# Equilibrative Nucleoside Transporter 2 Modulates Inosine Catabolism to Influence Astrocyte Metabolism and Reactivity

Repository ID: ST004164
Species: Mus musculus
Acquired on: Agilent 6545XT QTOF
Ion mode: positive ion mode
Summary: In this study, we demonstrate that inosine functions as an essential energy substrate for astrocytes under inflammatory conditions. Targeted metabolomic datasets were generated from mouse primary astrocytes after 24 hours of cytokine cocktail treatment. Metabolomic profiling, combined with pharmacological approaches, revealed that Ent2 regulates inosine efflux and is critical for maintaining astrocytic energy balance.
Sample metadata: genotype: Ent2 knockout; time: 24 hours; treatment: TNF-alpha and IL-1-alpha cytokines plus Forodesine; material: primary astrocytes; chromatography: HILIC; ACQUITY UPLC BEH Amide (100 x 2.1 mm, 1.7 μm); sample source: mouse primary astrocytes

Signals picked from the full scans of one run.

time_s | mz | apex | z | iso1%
434 | 635.691 | 4.8e2 | - | -
434 | 847.256 | 3.8e2 | - | -
434 | 726.509 | 8.5e2 | - | -
434 | 125.071 | 3.7e2 | - | -
435 | 847.424 | 4.7e2 | - | -
435 | 790.068 | 4.7e2 | - | -
435 | 195.123 | 2.9e2 | - | -
436 | 421.328 | 2.3e2 | - | -
436 | 99.099 | 3.5e2 | - | -
437 | 156.139 | 3.2e2 | - | -
437 | 85.065 | 3.1e2 | - | -
437 | 164.929 | 2.6e2 | - | -
438 | 84.045 | 4.2e2 | - | -
438 | 232.165 | 3.7e2 | - | -
438 | 125.095 | 3.1e2 | - | -
439 | 142.142 | 3.0e2 | - | -
439 | 425.362 | 3.0e2 | - | -
439 | 176.875 | 3.1e2 | - | -
440 | 205.035 | 3.1e2 | - | -
441 | 228.226 | 1.5e3 | - | -
441 | 55.054 | 4.5e2 | - | -
442 | 212.095 | 2.8e2 | - | -
443 | 123.117 | 4.0e2 | - | -
443 | 152.070 | 3.4e2 | - | -
443 | 121.040 | 2.4e2 | - | -
443 | 195.122 | 3.4e2 | - | -
444 | 299.206 | 3.2e2 | - | -
444 | 124.086 | 2.7e2 | - | -
445 | 121.064 | 3.2e2 | - | -
446 | 141.090 | 2.9e2 | - | -
446 | 205.035 | 3.7e2 | - | -
446 | 421.328 | 3.0e2 | - | -
447 | 706.228 | 1.1e3 | - | -
447 | 823.762 | 9.1e2 | - | -
447 | 618.074 | 8.0e2 | - | -
447 | 706.512 | 5.0e2 | - | -
447 | 281.048 | 3.0e2 | - | -
447 | 705.940 | 1.2e3 | - | -
447 | 617.949 | 9.7e2 | - | -
447 | 823.596 | 8.3e2 | 3 | 98
447 | 618.200 | 7.6e2 | - | -
447 | 988.112 | 5.6e2 | - | -
447 | 988.314 | 5.1e2 | - | -
447 | 987.908 | 4.4e2 | - | -
447 | 183.102 | 4.1e2 | - | -
447 | 824.095 | 3.9e2 | - | -
447 | 988.511 | 3.9e2 | - | -
447 | 375.098 | 3.4e2 | - | -
447 | 165.054 | 3.1e2 | - | -
448 | 706.082 | 1.0e3 | - | -
448 | 617.823 | 8.7e2 | 2 | 71
448 | 706.370 | 7.1e2 | - | -
448 | 823.428 | 6.3e2 | 2 | 129
448 | 218.185 | 4.0e2 | - | -
448 | 212.095 | 2.5e2 | - | -
450 | 437.097 | 4.7e2 | - | -
450 | 99.099 | 3.0e2 | - | -
450 | 104.071 | 1.0e3 | - | -
450 | 123.055 | 3.2e2 | - | -
450 | 181.124 | 3.1e2 | - | -
451 | 122.081 | 1.3e3 | - | -
452 | 364.203 | 3.5e2 | - | -
452 | 128.070 | 4.3e2 | - | -
452 | 195.138 | 3.3e2 | - | -
453 | 113.115 | 3.2e2 | - | -
453 | 125.071 | 3.1e2 | - | -
453 | 320.873 | 2.7e2 | - | -
453 | 183.101 | 3.1e2 | - | -
453 | 429.238 | 2.3e2 | - | -
454 | 201.102 | 1.0e3 | - | -
455 | 156.961 | 3.0e2 | - | -
455 | 123.117 | 3.0e2 | - | -
456 | 482.270 | 9.9e2 | - | -
456 | 716.505 | 5.6e2 | - | -
456 | 713.793 | 5.1e2 | - | -
456 | 747.069 | 4.5e2 | - | -
456 | 626.689 | 4.1e2 | - | -
456 | 1009.897 | 4.0e2 | - | -
456 | 258.110 | 2.7e2 | - | -
457 | 1029.893 | 1.4e3 | - | -
457 | 621.947 | 1.3e3 | - | -
457 | 713.647 | 1.2e3 | - | -
457 | 715.357 | 1.1e3 | - | -
457 | 834.413 | 1.1e3 | 3 | 96
457 | 1030.295 | 1.1e3 | - | -
457 | 1005.694 | 1.1e3 | 1 | 26
457 | 724.931 | 9.8e2 | - | -
457 | 736.214 | 9.6e2 | - | -
457 | 1005.896 | 9.6e2 | - | -
457 | 845.419 | 9.3e2 | - | -
457 | 715.213 | 9.2e2 | - | -
457 | 716.218 | 8.9e2 | - | -
457 | 834.247 | 8.2e2 | 3 | 122
457 | 715.791 | 8.2e2 | - | -
457 | 871.411 | 8.0e2 | - | -
457 | 1009.099 | 7.4e2 | - | -
457 | 736.358 | 7.1e2 | - | -
457 | 1014.298 | 7.1e2 | - | -
457 | 623.817 | 6.9e2 | - | -
457 | 1014.699 | 6.2e2 | - | -
